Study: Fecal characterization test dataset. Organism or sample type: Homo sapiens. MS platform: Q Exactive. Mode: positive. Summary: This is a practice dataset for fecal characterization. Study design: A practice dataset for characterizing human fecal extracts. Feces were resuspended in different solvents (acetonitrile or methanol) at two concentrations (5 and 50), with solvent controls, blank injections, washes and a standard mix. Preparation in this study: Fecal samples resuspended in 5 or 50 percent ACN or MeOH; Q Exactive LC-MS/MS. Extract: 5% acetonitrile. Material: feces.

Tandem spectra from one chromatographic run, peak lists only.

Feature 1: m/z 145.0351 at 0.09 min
122.0191 100.0
84.9598 44.1
121.9661 13.4
102.9701 11.7
97.0076 10.3
120.9808 4.2

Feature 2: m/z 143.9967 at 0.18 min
84.9598 100.0
102.9702 21.9
120.0235 21.7
122.0191 17.0
120.9807 8.4
97.0077 6.9

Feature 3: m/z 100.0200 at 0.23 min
77.0085 100.0
58.9982 95.8
82.0138 84.4
95.0188 24.2
58.9538 20.2
59.9990 7.1
78.0093 6.4
84.0808 5.9
83.0143 5.5

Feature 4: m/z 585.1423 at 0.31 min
585.1403 100.0
523.0200 6.4
207.7673 6.2
244.1897 5.8
357.4153 5.6

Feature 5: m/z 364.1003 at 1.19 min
364.1007 100.0
230.0426 8.9
322.1010 6.8
86.0345 5.8
86.0964 5.6
70.0654 5.5
295.1178 5.3
112.1131 5.1
86.9907 4.7
190.1621 4.6
167.8747 4.5
55.9534 4.0
50.9972 4.0

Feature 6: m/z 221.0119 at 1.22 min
221.0114 100.0
161.0594 17.5
175.0865 17.3
203.0027 11.6
149.0600 10.7
106.1232 9.1
58.0526 6.8
57.0251 6.6

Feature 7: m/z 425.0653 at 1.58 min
210.0442 100.0
282.0284 90.8
254.0336 71.2
236.0235 45.2
264.0170 41.6
192.0327 27.4
425.0657 27.0
224.0292 26.3
238.0377 12.8
228.0548 10.6
220.0282 10.1
381.0786 8.3
389.1710 7.5
182.8973 7.4
342.7242 6.5
56.9653 6.4
122.0281 6.0
175.1614 6.0

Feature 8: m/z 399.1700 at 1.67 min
286.0892 100.0
399.1721 72.6
178.0494 11.4
242.0629 8.4
287.0910 6.1

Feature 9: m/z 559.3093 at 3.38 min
559.3090 100.0
70.0656 13.4
86.0966 8.9
397.2546 6.7
72.0809 6.5
237.0875 6.3
497.3048 5.5
84.0809 5.3
116.0710 5.1
201.1233 4.2
111.9871 4.1
71.9666 3.7
407.8835 3.6

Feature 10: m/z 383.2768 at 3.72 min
301.1542 100.0
383.2774 81.9
147.0439 29.9
302.1570 17.3
273.1594 12.5
72.0811 5.4
237.1593 5.2
220.1331 4.8
218.1178 4.2

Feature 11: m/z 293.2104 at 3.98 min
151.1117 100.0
293.2061 55.6
95.0491 25.7
95.0854 19.7
81.0700 17.8
274.2161 17.1
275.1966 16.6
137.0597 14.7
67.0545 14.1
177.1272 12.6
93.0699 12.6
107.0854 12.1
71.0859 11.9
109.1011 10.6
119.0855 10.3
159.1168 9.9
133.1011 9.8
149.0962 9.8

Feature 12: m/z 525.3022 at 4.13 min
363.2503 100.0
525.3022 74.7
185.0418 12.9
134.0445 5.1
364.2540 4.9
295.2273 4.6
95.0857 4.5
185.0983 4.2
72.0810 4.1

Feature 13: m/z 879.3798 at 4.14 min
177.0546 100.0
323.0911 30.1
145.0282 23.5
439.1859 16.6
291.0648 7.1
411.1919 7.1
178.0580 5.1
248.1281 4.1

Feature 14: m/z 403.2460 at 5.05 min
403.2444 100.0
81.0699 15.2
95.0855 15.1
149.0961 12.9
93.0701 10.2
133.1014 10.0
121.1009 9.9
107.0856 9.4
385.2336 9.2
199.1479 8.8
360.3440 7.9
123.1165 7.0
180.0956 6.6
188.0786 6.6
128.0012 6.6
69.0700 6.5
344.1494 6.3
119.0855 5.8

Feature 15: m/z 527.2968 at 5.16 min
527.2943 100.0
109.1013 10.5
81.0701 9.4
509.2881 8.8
209.1209 7.2
53.0467 5.4

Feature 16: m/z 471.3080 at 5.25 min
471.3066 100.0
165.0911 17.3
81.0700 13.4
95.0855 13.2
107.0854 11.1
109.1010 10.4
135.1165 5.9
121.1009 5.6
447.2429 5.4
147.1167 5.2
149.0965 5.0
133.1012 4.8
448.2425 4.7
105.0703 4.1
205.1225 4.1
159.1172 4.0
123.1161 4.0
173.0963 4.0

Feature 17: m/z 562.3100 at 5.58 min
162.0550 100.0
355.2625 72.6
208.0609 59.6
190.0496 33.0
146.0599 27.3
247.1703 7.1
356.2641 6.3
161.1334 5.8
152.9238 5.7
285.3114 5.0
81.0699 4.9

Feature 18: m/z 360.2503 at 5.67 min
360.2529 100.0
341.2091 1.7
162.1354 1.7
147.1176 1.5
277.2085 1.4
95.0854 1.4
109.1015 1.3
137.0959 1.2
289.1763 1.1
81.0701 1.1
244.0839 1.1
122.1039 1.1
148.1202 1.1
94.0579 1.1
250.1575 1.0
67.0547 1.0
69.0701 1.0
203.1720 1.0

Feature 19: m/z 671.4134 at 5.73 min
358.2049 100.0
357.2024 77.8
337.2328 15.5
102.8820 14.3
192.1414 14.0
66.0085 13.1
58.0703 12.6

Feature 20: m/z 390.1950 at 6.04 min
349.1688 100.0
367.1795 70.4
331.1572 18.8
368.1817 10.7
349.1280 5.8
350.1734 5.4

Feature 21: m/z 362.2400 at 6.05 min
190.1182 100.0

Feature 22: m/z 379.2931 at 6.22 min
379.2921 100.0
74.0300 1.9
133.1008 1.7
251.7555 1.6
54.0634 1.3

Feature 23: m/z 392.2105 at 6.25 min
369.1947 100.0
351.1846 85.0
325.2043 53.7
307.1944 22.5
81.0701 7.4
308.1933 6.9
133.1392 6.3
246.7426 5.8

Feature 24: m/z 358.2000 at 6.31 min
335.1885 100.0
317.1781 47.2
353.1987 14.2
336.1928 6.9

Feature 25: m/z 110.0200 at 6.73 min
87.0041 100.0
67.0546 14.8
96.0093 12.3
77.9989 8.0

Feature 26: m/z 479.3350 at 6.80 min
479.3341 100.0
115.0365 31.0
387.2842 3.1
111.4200 2.3
193.4798 2.0
66.1776 1.9
65.6376 1.9
155.7273 1.8
69.3909 1.7
50.4233 1.6

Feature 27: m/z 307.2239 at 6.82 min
264.2683 100.0
307.2238 51.3
265.2727 34.6
95.0856 4.6
121.1010 4.5
264.2950 4.5
82.0654 4.3

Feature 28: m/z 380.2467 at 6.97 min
339.2207 100.0
357.2309 43.2
321.2093 38.3
340.2241 7.4

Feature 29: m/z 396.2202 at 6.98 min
337.1821 100.0
355.1923 56.4
335.1659 31.2
333.1483 7.5
70.0653 6.9
310.6954 5.3
215.0581 5.2
246.2467 5.2
393.9005 5.2
96.1191 4.6
141.0842 4.6
73.0327 4.4
57.0632 4.1

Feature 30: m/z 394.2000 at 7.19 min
371.1877 100.0
123.0441 55.9
353.1776 36.0
375.2892 18.6
351.1619 18.3
372.1911 12.4
376.2941 5.4
369.1724 4.8
124.0468 4.1

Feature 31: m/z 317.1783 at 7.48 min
317.1751 100.0
56.9653 8.7
294.7076 8.6
198.0468 8.0
308.2259 8.0
194.0491 7.9
214.2045 7.3
95.0852 6.8
96.0395 6.7
74.9979 6.4

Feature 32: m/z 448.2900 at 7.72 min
448.2949 100.0
299.2342 42.9
184.9514 7.3
140.7377 6.9
109.3530 6.6
79.7378 6.4
118.2000 5.8
62.2165 5.4

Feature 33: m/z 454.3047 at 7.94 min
454.3047 100.0
319.2607 27.1
185.1378 7.4
59.0159 5.6
69.0778 5.5
56.9818 4.9

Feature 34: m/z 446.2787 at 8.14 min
446.2789 100.0
297.2181 38.0
241.1428 7.0
82.8750 6.7
96.9057 6.4
179.9343 6.3

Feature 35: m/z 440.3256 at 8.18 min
440.3259 100.0
158.0340 17.4
305.2803 10.3
199.0736 1.5
298.3091 1.1
99.9368 1.1
305.3111 1.1
133.9731 1.0
73.9090 1.0

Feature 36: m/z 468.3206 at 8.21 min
468.3208 100.0
319.2606 20.8
172.0493 6.9
213.0882 4.8
173.0567 2.9

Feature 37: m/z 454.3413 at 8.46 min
454.3412 100.0
172.0489 14.6
305.2799 12.2
213.0881 1.6
306.9740 1.2
306.3756 1.2
303.6968 1.1
95.9979 1.0

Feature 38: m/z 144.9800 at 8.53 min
121.9660 100.0
62.9294 20.4
103.9555 10.4
144.9821 5.8

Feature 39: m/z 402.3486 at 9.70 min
402.3491 100.0
177.0909 79.5
137.0596 59.6
138.0675 38.0
136.0518 23.1
150.0677 17.2
163.0753 8.4
191.1065 5.9
69.0700 4.0
57.0703 3.7
83.0855 3.6
178.0949 3.5

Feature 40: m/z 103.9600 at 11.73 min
62.9294 100.0
60.0810 13.5
61.0401 6.4
86.0599 5.8

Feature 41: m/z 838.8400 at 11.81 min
226.9514 100.0
158.9638 50.2
90.9766 37.6
362.9243 16.0
430.9144 7.3

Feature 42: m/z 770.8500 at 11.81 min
226.9514 100.0
158.9640 49.0
90.9766 48.6
362.9262 15.5
